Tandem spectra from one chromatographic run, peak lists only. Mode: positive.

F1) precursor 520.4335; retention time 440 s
#Peak m/z|Height
242.2817|100
149.0222|18
164.9369|15
478.3480|14
342.2162|13
245.0659|13
180.8962|13
184.0766|13
243.2889|13
182.1523|12
192.9562|12
207.0039|12
219.9503|11
153.1268|10
217.1204|10
119.0845|10
401.1024|10
167.0473|10
301.1437|10
147.0582|9
142.0869|9
339.0757|9
439.3214|8
241.0248|8
439.2024|8
478.2349|8
517.3361|8
403.1713|8
440.9037|8
443.3573|8
216.8685|8
247.0522|8
302.1346|7
502.3806|7
504.3296|7
151.0040|6

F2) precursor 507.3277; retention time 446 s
#Peak m/z|Height
507.3270|100
153.1286|21
97.0613|18
461.2652|14
154.1282|13
97.1005|12
120.9661|12
95.0856|12
184.0702|12
381.1834|12
135.1176|12
165.0161|12
98.9802|11
341.3011|11
109.1031|11
111.1243|11
378.2975|11
244.1248|11
248.2096|10
403.2151|10
423.1872|10
492.3836|10
104.1159|10
421.2184|10
471.1753|10
180.9871|9
232.0915|9
301.1367|9
326.2703|9
437.2544|9
339.2294|9
300.0890|9
421.2592|9
107.0834|8
155.0119|8
293.2346|8

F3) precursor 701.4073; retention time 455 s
#Peak m/z|Height
184.0726|100
701.4063|88
315.1078|34
409.2894|27
503.2460|21
151.0775|12
504.3168|12
169.0446|11
410.2859|11
153.1245|10
111.1182|10
555.3598|10
563.5031|9
206.0386|9
211.1200|9
200.1379|9
504.2436|9
185.0773|8
162.9366|8
177.1172|8
370.3064|8
401.2701|8
503.3396|7
660.0289|7
173.1502|7
281.0986|7
349.9863|7
333.1939|7
366.2513|7
583.2872|7
124.9981|7
187.0735|7
531.2784|7
611.3371|7
637.0167|7
331.2156|6

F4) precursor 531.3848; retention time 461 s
#Peak m/z|Height
531.3834|100
137.1312|18
164.9089|18
112.1072|17
234.1463|17
349.2908|17
157.0032|15
235.1176|15
473.3007|14
254.0024|14
515.3351|13
236.2467|13
161.1298|12
244.2855|12
305.2454|12
259.1062|12
263.2020|11
153.1293|10
311.2376|10
505.2318|10
213.0651|10
171.1313|9
443.1480|9
131.1138|9
276.9311|9
470.3990|9
473.2099|9
284.6924|8
357.1400|8
496.3128|8
357.3428|7

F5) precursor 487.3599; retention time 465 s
#Peak m/z|Height
487.3589|100
272.0211|15
124.9980|14
141.8857|13
207.1128|12
368.2093|12
376.8534|12
105.0695|12
285.1827|12
134.0390|10
327.7409|10
334.0544|10
445.2620|9
469.1845|9
119.0846|9
347.2472|9
373.2193|9
396.3080|8
333.2193|8
378.1897|8
379.2110|8
251.0806|8
279.8269|8
344.8399|7
239.2385|7
233.2258|7
381.0830|6
128.8364|6
338.0081|5
415.3564|5
240.1618|5
401.1745|5

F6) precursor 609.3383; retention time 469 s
#Peak m/z|Height
609.3359|100
467.3672|14
184.0739|14
119.0889|11
104.1078|10
169.9840|10
198.8631|10
191.1822|10
102.0674|10
535.1385|9
603.8204|9
226.2149|8
265.1667|8
309.0988|8
351.2480|8
598.0119|8
185.0668|8
291.1892|8
264.0576|7
358.0913|7
469.3996|7
264.1642|7
460.2966|7
425.3945|7
590.6555|7
313.1837|6
337.2664|6
607.3328|6
241.0867|6
365.2931|6
551.3729|6
177.0166|6
356.2692|6
234.1495|6
595.5645|6
275.2633|5

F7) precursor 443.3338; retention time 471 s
#Peak m/z|Height
443.3355|100
283.2629|21
340.3268|19
148.1136|16
159.9963|16
202.1139|15
341.3180|15
149.1339|15
184.0648|15
102.0937|14
120.0409|14
260.8018|13
145.0116|13
284.2658|13
441.2253|13
260.1441|12
152.9916|12
321.1275|11
199.1434|11
214.9875|11
300.2889|10
140.8999|10
185.1722|10
383.2783|10
380.8576|9
273.2649|9
440.3932|9
385.3515|9
387.1603|8
305.2003|8
363.9606|7
135.1112|7
279.0856|7
342.3266|7
163.9454|6
202.9536|6

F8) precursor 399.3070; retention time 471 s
#Peak m/z|Height
399.3073|100
264.2642|23
379.3191|17
343.2209|17
70.9723|16
132.0122|15
95.0915|14
172.1262|14
211.1458|13
277.1827|13
234.9866|13
203.1127|12
370.3329|12
184.0717|11
159.0247|11
156.9957|11
333.9451|10
150.0310|9
295.0006|9
349.2463|9
344.2271|8
265.2701|8
185.1317|8
190.0294|8
262.2162|7
354.3206|7
160.0215|7
173.0428|7
363.0964|6
309.2810|6
259.3112|6
120.9858|6
326.3063|6
343.0774|6
368.9493|6
252.9991|5

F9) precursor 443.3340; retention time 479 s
#Peak m/z|Height
443.3318|100
207.9948|14
165.0367|11
109.1022|11
333.1611|11
151.1458|10
335.1645|10
107.0819|10
130.0667|9
185.0560|9
305.0095|9
341.1986|9
306.6990|9
441.3884|8
179.1387|8
340.3198|8
377.2662|8
425.3248|8
184.0730|8
176.0631|8
361.2656|8
267.1287|8
382.2673|6
311.2484|6
441.6808|6
424.3538|5

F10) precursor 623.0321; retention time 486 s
#Peak m/z|Height
623.0319|100
540.0034|66
558.0174|26
413.9803|23
477.9905|22
475.9955|21
457.9765|20
393.9696|13
414.9651|13
541.0129|13
415.9663|12
331.9543|12
310.0171|12
353.9549|12
372.0183|11
416.9595|11
455.9920|11
268.9872|11
416.0495|11
267.9677|11
309.9558|11
493.3858|10
292.2147|9
123.1205|9
495.9972|9
270.9796|9
274.9314|9
109.1094|9
291.9667|9
367.8661|9
620.9460|9
141.0252|9
181.0916|9
314.0957|9
417.3602|9
265.2769|8

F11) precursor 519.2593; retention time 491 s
#Peak m/z|Height
519.2607|100
363.1754|17
280.1230|8
252.0423|8
151.0995|8
277.2194|7
308.1126|7
149.0199|6
303.2451|6
346.2034|6
365.1745|6
479.2794|6
123.1227|5
265.1021|5
325.1335|5
403.1519|5
516.5233|5
213.0074|5
215.1276|5
364.1810|5
363.9724|5
414.3449|5
242.0137|4
463.5053|4
473.3143|4
379.7261|4
432.2238|4
379.2227|4
251.1342|4
251.0421|3
428.3848|3

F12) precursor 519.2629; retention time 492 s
#Peak m/z|Height
519.2585|100
364.1764|28
161.1375|10
237.1339|9
88.0359|9
141.0747|9
190.1200|9
122.1014|7
308.1089|7
308.1630|7
322.3079|7
239.7984|7
481.2821|7
307.1056|6
287.0926|6
363.2596|6
165.0520|6
314.1802|6
244.1335|6
363.1673|6
461.3038|6
419.2466|5
333.2809|5
250.9577|5
251.0522|5
487.9304|5
140.8953|5
365.1868|5
463.3254|4
404.2015|4
460.3820|4
247.0775|4
309.2562|4
372.3058|4
389.2208|4
501.3436|4

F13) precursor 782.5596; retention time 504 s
#Peak m/z|Height
184.0734|100
601.4976|16
780.5451|15
723.4783|12
378.3011|12
143.9816|12
147.9804|11
721.4648|11
131.9595|10
597.4837|10
313.2641|10
725.6063|10
353.2770|9
666.4728|9
265.2504|9
386.4718|9
782.5615|9
454.2046|9
86.0919|9
146.9824|9
723.5191|9
724.4849|9
46.9012|8
120.9681|8
164.9981|8
161.1422|8
198.9721|8
168.0712|7
625.5181|7
450.0538|7
689.0511|7
691.5528|7
453.3238|7
575.3818|7
389.2945|7
642.6066|7

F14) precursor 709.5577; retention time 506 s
#Peak m/z|Height
353.2665|100
379.2817|88
380.2832|27
354.2681|15
184.0702|13
355.2719|12
537.6796|7
381.2853|6
378.2991|6
279.1686|6
120.9661|6
707.5028|6
95.0857|6
113.1282|5
565.5549|5
191.1024|5
340.9488|5
99.1246|5
319.2316|5
230.7822|5
341.0075|4
354.9158|4
379.3329|4
401.2976|4
511.3313|4
173.1108|4
378.2358|4
150.1332|4
567.5323|4
381.0943|4
519.1102|4
707.4256|4
164.0090|4
321.0028|4
564.5056|4
167.0884|4

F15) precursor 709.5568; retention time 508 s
#Peak m/z|Height
353.2654|100
379.2828|65
380.2822|27
354.2724|14
184.0760|7
331.0710|4
548.4783|4
291.2267|4
355.2781|4
693.3695|3
104.9371|3
575.6025|3
47.0089|3
233.7452|3
356.8587|3
378.6654|3
260.2053|3
566.5600|3
185.0778|3
499.3561|3
265.2704|3
343.2213|3
549.4907|3
149.0272|3
313.3598|3
399.2101|3
159.1126|3
297.0667|3
361.0543|3
378.3792|3
379.2149|3
568.9402|3
572.4068|3
218.9905|3
237.2197|3
308.1565|3

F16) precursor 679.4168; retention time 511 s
#Peak m/z|Height
679.4171|100
677.4055|16
578.5201|13
607.3903|11
551.3209|11
663.4424|10
184.0728|10
537.4786|9
579.4529|8
243.2833|8
565.3897|8
123.1183|7
380.1213|7
325.1873|7
240.0879|7
344.9248|7
439.1931|7
346.1775|6
607.4360|6
626.2308|6
602.9028|6
323.1835|6
350.3174|6
353.2698|6
435.1837|6
546.3761|6
260.1700|6
545.3729|6
334.2797|5
204.0631|5
495.2606|5
529.3101|5
233.1530|5
281.1153|5
399.7862|5
188.0727|5

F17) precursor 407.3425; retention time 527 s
#Peak m/z|Height
407.3415|100
184.0742|26
124.9982|15
264.2678|11
182.0948|10
162.1942|9
96.8559|9
93.0691|9
125.0737|9
255.2381|9
183.0848|8
263.9416|8
182.0749|8
228.9321|8
137.1292|8
156.9736|8
257.0821|7
199.0273|7
158.1013|7
161.1175|6
262.2521|6
337.1647|6
210.1450|6
184.2243|6
293.2012|6
95.0742|6
230.1639|6
354.1828|6
388.2335|6
402.0912|6
130.0691|6
169.0990|5
307.2079|5
189.0036|5
196.9283|5
265.2706|5

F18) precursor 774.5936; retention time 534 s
#Peak m/z|Height
184.0732|100
123.1052|13
633.5781|13
185.0760|12
634.5814|11
427.2215|9
166.1265|9
599.5011|9
278.2498|9
631.5621|9
169.0188|8
629.5577|8
92.0269|8
464.2805|8
195.0303|8
219.1858|8
194.9998|7
577.5217|7
263.2316|7
632.6747|7
197.0315|7
247.2465|7
338.2935|7
616.4056|7
603.5422|7
606.5491|7
444.4010|7
601.5178|7
339.3216|7
675.6255|7
92.0536|6
632.5598|6
186.0798|6
270.2440|6
433.2289|6
539.4012|6

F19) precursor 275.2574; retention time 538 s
#Peak m/z|Height
175.0609|100
146.0580|43
176.0638|42
147.0663|40
202.0845|30
188.0682|18
214.0822|16
200.0686|14
201.0670|14
49.9370|14
73.0046|14
157.0731|14
49.0254|14
234.1648|13
150.0579|13
140.9142|12
184.0679|12
187.0606|12
204.0631|12
119.0846|12
228.0902|11
189.0767|10
198.1126|10
130.0622|9
148.0750|9
200.0929|9
256.2602|9
203.0874|9
258.1730|9
104.0491|8
170.0540|8
212.0713|8
189.8762|7
145.0500|7
134.0275|6
242.1219|6

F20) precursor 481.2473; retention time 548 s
#Peak m/z|Height
481.2469|100
425.1803|20
250.7216|19
390.3432|16
326.2925|15
448.3359|14
315.2982|13
276.0786|13
162.1383|12
275.0780|12
341.2942|12
405.2139|11
447.3893|11
479.4012|11
309.2947|10
442.3166|10
127.1430|10
214.1112|10
422.2885|10
183.1358|9
255.2270|9
383.3643|9
452.3180|9
125.0892|9
428.1913|9
465.3087|8
315.1888|8
182.9771|8
423.3104|8
460.3223|7
351.2668|7
299.0091|7
295.2912|7
414.3321|6
237.0880|6
420.3056|6

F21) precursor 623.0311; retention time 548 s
#Peak m/z|Height
623.0321|100
540.0051|97
264.2686|32
541.0059|24
455.9903|22
415.9702|21
393.9825|16
331.9628|15
558.0146|14
265.2801|13
477.9955|13
475.9930|12
413.9781|11
221.1166|11
289.3402|10
260.2277|10
145.9948|10
582.6009|10
109.0991|10
150.0774|10
112.9978|9
189.9571|9
393.9254|9
103.9862|9
125.9924|9
237.1768|9
252.2663|9
542.2762|9
617.8717|9
166.9190|9
156.1750|9
496.0123|9
618.8950|9
247.2369|8
291.9423|8
329.9522|8

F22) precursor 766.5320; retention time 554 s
#Peak m/z|Height
184.0727|100
623.4990|43
624.5016|22
185.0793|14
625.5072|13
627.5359|10
186.0752|8
313.2822|8
164.0097|7
137.1336|7
762.4973|7
385.2369|6
354.2757|6
603.5260|6
194.9977|6
290.0911|6
628.5452|5
341.3044|5
124.9980|5
387.2894|5
221.2257|5
95.0896|5
233.1519|5
251.2536|5
117.0714|5
335.3015|5
96.0281|5
311.2342|5
354.3057|5
624.4306|5
201.1570|5
381.2961|5
105.0662|4
266.1483|4
239.2311|4
145.1002|4

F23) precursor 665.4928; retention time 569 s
#Peak m/z|Height
264.2693|100
665.4948|75
262.2546|26
663.4738|21
353.2485|18
495.2651|17
607.3921|16
336.2555|16
648.6124|16
259.1317|16
133.0808|15
662.6041|15
250.2493|15
370.3976|15
257.2249|14
265.2501|14
292.3093|14
311.0551|14
524.4815|14
264.2252|14
313.2794|14
347.3318|14
662.4825|14
264.3254|13
282.2773|13
435.1829|13
484.3750|13
149.1216|13
186.1065|13
252.2645|13
337.1382|13
203.1409|13
269.2476|13
194.1259|12
354.2193|12
318.2341|12

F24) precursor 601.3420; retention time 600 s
#Peak m/z|Height
601.3386|100
599.4380|20
99.0793|16
115.0798|16
295.1911|16
121.0976|15
486.5050|15
341.1955|15
157.0932|14
370.3527|14
153.1346|13
327.2053|12
516.5374|12
264.2650|12
282.2766|12
304.3021|12
178.1267|11
183.2086|11
258.2149|11
493.3469|11
317.1225|11
433.3532|11
337.0552|11
599.3273|11
449.3050|11
380.1372|11
500.2943|11
401.1869|10
598.6401|10
281.1222|10
472.4761|10
579.4152|10
204.0434|9
322.2548|9
598.6741|9
567.5619|9

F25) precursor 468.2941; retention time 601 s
#Peak m/z|Height
440.2975|100
441.2979|25
164.0512|13
442.2992|12
425.2730|10
468.2884|9
101.0759|9
176.0502|8
233.0834|8
125.0026|8
256.2764|8
440.1913|7
451.3467|7
466.4935|7
351.2299|7
97.1027|7
338.1802|7
385.1533|7
397.2722|7
466.4420|7
146.1103|7
135.1140|6
218.0651|6
192.0434|6
313.2335|6
408.2813|6
439.9536|6
338.3155|6
450.2661|6
180.0767|6
203.0735|6
230.0735|6
427.2833|6
206.0588|6
285.1964|6
136.1231|6

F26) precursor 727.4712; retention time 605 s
#Peak m/z|Height
589.5198|100
725.5596|74
666.4763|66
685.4335|38
727.4744|37
667.4918|36
87.0427|31
184.0734|31
587.4958|27
200.1208|26
686.4384|24
203.1300|23
229.1399|20
319.2065|19
590.5196|18
171.1081|16
516.3196|16
591.5307|16
542.4909|15
206.1442|15
258.1573|14
551.5054|14
164.0086|14
262.1682|14
669.5723|14
233.1721|14
217.1529|13
227.2327|13
725.6393|13
349.1761|12
427.2294|12
683.5377|12
128.0704|12
145.0836|12
316.1989|12
308.2852|11

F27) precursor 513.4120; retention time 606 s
#Peak m/z|Height
513.4119|100
229.1487|14
81.0679|12
180.0527|11
284.2757|11
175.1098|10
256.2608|10
358.3514|9
223.2056|9
336.8034|9
136.0628|9
215.1220|9
438.3331|9
222.1170|8
469.3244|8
269.3070|8
381.8016|8
217.1443|7
230.1217|7
311.2979|7
380.3154|7
470.3224|7
477.3235|7
232.1284|7
397.3776|7
408.7755|7
102.0916|7
283.1790|7
442.3208|7
435.4122|7
451.0004|7
300.9891|6
470.3526|6
495.3976|6
283.2658|6
430.3293|6

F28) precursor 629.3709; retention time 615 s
#Peak m/z|Height
629.3704|100
614.6145|14
535.4604|14
111.0846|13
216.1112|13
205.1036|12
270.2535|12
341.2096|12
626.5239|12
474.7465|11
561.4117|11
358.7611|11
610.5113|11
255.0237|11
356.0591|11
581.4065|11
106.0845|10
264.2690|10
115.0754|10
265.2573|10
293.2723|10
342.3636|10
218.0677|9
608.4992|9
627.4316|9
167.1604|9
597.4578|9
625.4247|9
377.3511|9
245.2124|9
274.2155|9
372.2137|9
433.3235|9
475.3011|9
229.0942|8
373.2806|8

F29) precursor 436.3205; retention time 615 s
#Peak m/z|Height
436.3192|100
434.3445|14
123.0455|13
350.2242|13
156.1749|12
319.0897|11
86.9871|11
324.1877|10
378.3055|10
416.3413|10
283.1485|10
135.1159|10
197.0117|10
420.3135|10
115.9085|9
142.0775|9
189.0033|9
432.2483|9
261.1487|9
195.9905|9
380.2490|9
237.0389|9
332.2654|9
348.2256|9
364.2224|9
109.1011|8
261.0587|8
392.3328|8
395.7224|8
433.3235|7
205.0837|7
383.2551|7
396.3474|7
362.1313|6
173.0847|4

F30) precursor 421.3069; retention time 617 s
#Peak m/z|Height
421.3070|100
253.0654|81
149.0227|72
209.9198|69
163.0455|66
400.3581|61
78.1115|60
95.0837|59
196.9333|56
407.2937|56
165.0952|54
334.3155|54
397.8998|53
321.1558|50
201.1315|49
349.2090|49
351.2252|48
366.1975|46
301.1401|44
131.0819|43
348.2438|43
419.2948|41
391.2622|38
419.3722|38
235.1053|36
189.9170|34
325.2297|34
378.2549|32
325.1580|31
262.1677|30
362.3693|27

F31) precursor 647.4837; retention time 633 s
#Peak m/z|Height
647.4827|100
264.2678|80
645.4872|42
335.2132|41
280.2648|27
391.2449|25
282.2775|24
262.2517|23
279.2252|18
391.1997|18
121.0980|18
181.0755|18
91.0511|17
645.3737|17
258.2496|15
479.0312|15
608.2247|15
507.3568|15
565.0161|14
313.2682|14
644.5341|14
260.1635|14
278.2197|14
226.2568|14
265.2629|14
197.0117|13
546.4409|13
607.3926|13
633.6694|13
389.2520|13
312.2487|12
614.1071|12
535.3823|12
141.0912|12
287.1733|12
302.1693|12

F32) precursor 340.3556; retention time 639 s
#Peak m/z|Height
340.3566|100
116.1066|26
125.0958|26
93.0728|23
175.0628|21
182.0103|21
254.2371|21
159.1552|20
338.2016|19
280.1394|19
107.0840|18
212.0654|18
275.1479|18
296.3202|17
304.3073|17
135.1159|17
187.0652|17
131.1230|16
186.1844|16
184.0730|15
214.2159|15
97.1006|15
186.0606|14
295.1783|14
150.0992|14
222.1671|14
102.0915|13
172.1628|13
256.2569|13
216.8219|12
266.2878|12
230.1124|12
219.0816|12
123.1116|10
284.3004|10
100.0749|10

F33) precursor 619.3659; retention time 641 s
#Peak m/z|Height
540.0037|100
619.3639|66
264.2664|41
558.0168|37
331.9538|30
617.5654|24
477.9890|21
265.2729|20
455.9830|18
495.9979|18
362.3112|17
423.2204|16
260.1828|16
420.1222|14
223.0896|14
268.3008|14
123.1185|14
244.2081|13
568.8833|13
334.9342|13
259.9135|13
123.9933|13
241.1084|12
136.0001|12
352.9422|12
309.9488|12
200.8247|12
274.9238|12
557.4579|12
617.2938|12
358.0162|12
603.0297|12
373.9686|11
416.9655|11
225.9998|11
616.5911|11

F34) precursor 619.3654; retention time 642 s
#Peak m/z|Height
619.3649|100
264.2713|43
559.5181|41
616.5943|32
149.1314|28
380.3457|27
604.5921|26
395.3228|26
617.8266|25
617.4017|25
141.0415|23
282.2778|23
479.0048|23
223.2052|21
511.2639|21
315.2696|20
558.0278|20
313.2715|20
617.3218|20
208.1266|19
477.9974|19
336.2922|19
351.2515|19
370.9604|19
553.0589|19
575.4921|18
456.2196|18
541.0209|18
560.3004|18
142.9460|17
291.2433|17
617.5157|17
617.6141|17
342.8638|17
118.0822|17
601.6142|17

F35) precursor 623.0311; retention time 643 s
#Peak m/z|Height
540.0059|100
623.0293|87
415.9734|33
477.9857|30
393.9721|27
620.3757|26
373.9575|23
621.3575|20
541.0032|18
619.3596|18
395.9669|17
290.9954|16
282.2771|15
168.0042|14
225.9306|14
475.9911|14
125.9910|14
266.3101|14
290.9276|13
540.0977|13
553.3481|13
526.1898|13
605.5497|13
371.9523|13
549.4505|13
224.9814|12
333.9447|12
335.9419|12
538.0154|12
540.7300|12
455.9811|12
264.2697|12
391.9713|12
473.5424|12
478.9875|12
283.2818|11

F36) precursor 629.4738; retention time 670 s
#Peak m/z|Height
629.4741|100
627.4465|19
261.2164|19
626.8728|14
339.2885|12
353.2629|12
151.1443|11
246.8933|10
316.7047|10
375.2529|10
155.1409|10
318.8166|10
247.1682|10
217.1237|9
233.1773|9
110.1001|9
291.1148|9
598.5570|9
297.2039|8
343.7814|8
152.9156|8
350.3212|8
356.0734|8
501.9850|8
89.0573|8
287.1736|8
342.1101|8
262.2520|8
317.2072|7
329.1483|7
376.2518|7
626.5195|7
319.2178|7
340.3622|7
374.2994|7
568.4237|7

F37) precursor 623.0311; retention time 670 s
#Peak m/z|Height
623.0320|100
540.0030|96
477.9938|62
478.9764|53
475.9881|49
393.9667|38
619.3702|38
455.9728|34
416.9503|33
617.4471|33
313.2790|32
282.2818|31
518.0063|31
202.9572|30
272.0803|29
264.2693|29
457.9740|29
111.1161|28
620.4450|28
430.0404|27
621.3857|27
266.2751|26
392.0301|26
176.0052|25
494.0099|25
540.1307|24
604.4904|24
168.0021|24
620.5450|24
333.9346|23
137.1384|23
145.0142|23
287.9476|23
288.9347|23
323.1151|23
399.2261|23

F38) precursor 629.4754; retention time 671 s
#Peak m/z|Height
629.4738|100
627.4529|10
373.2390|9
489.5878|7
613.5368|7
261.2166|6
626.9230|6
627.5588|6
611.5049|6
292.1946|6
527.3641|6
157.1181|5
375.2579|5
300.2585|5
367.3444|5
109.0992|5
313.2793|5
219.1349|5
355.0739|5
318.2315|5
312.3019|5
357.1446|5
360.3185|5
124.0399|5
292.1573|5
347.2143|4
501.1796|4
177.1174|4
200.1297|4
317.2146|4
408.3617|4
531.4760|4
603.5577|4
357.0694|4
571.4329|4
489.2707|4

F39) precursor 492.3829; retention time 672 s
#Peak m/z|Height
492.3825|100
357.1483|18
490.3511|16
97.0655|15
254.9797|15
363.7869|15
337.1903|15
489.7946|15
151.9879|14
266.1553|14
451.4143|14
447.2679|13
213.0714|13
307.2566|13
280.8557|12
471.8044|12
111.0764|12
354.8042|12
270.3128|12
358.3026|11
359.2213|11
360.2242|11
416.8208|11
456.3268|11
451.3805|11
203.1500|10
478.3708|10
278.7874|10
307.8041|9
425.8094|8
351.7927|7

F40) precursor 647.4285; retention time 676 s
#Peak m/z|Height
264.2669|100
591.3511|41
592.3714|41
647.4232|40
262.2587|20
252.2667|18
535.3035|18
101.0799|17
265.2610|17
247.1653|16
645.4962|16
157.1007|16
263.2543|15
203.1302|15
251.2038|15
505.3492|14
165.1238|14
536.2930|13
645.4772|13
243.9444|13
335.2185|12
404.2187|12
630.6217|12
242.0573|12
282.2800|11
628.5835|11
282.3301|11
531.2928|11
209.1866|11
382.3263|11
359.2100|10
441.0635|10
408.3096|10
523.8187|10
571.4852|10
643.6473|10

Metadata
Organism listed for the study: Homo sapiens
Instrument: maXis
Preparation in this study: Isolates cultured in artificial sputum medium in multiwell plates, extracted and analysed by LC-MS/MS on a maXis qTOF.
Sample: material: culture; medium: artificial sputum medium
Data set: CF Strains ASM Media
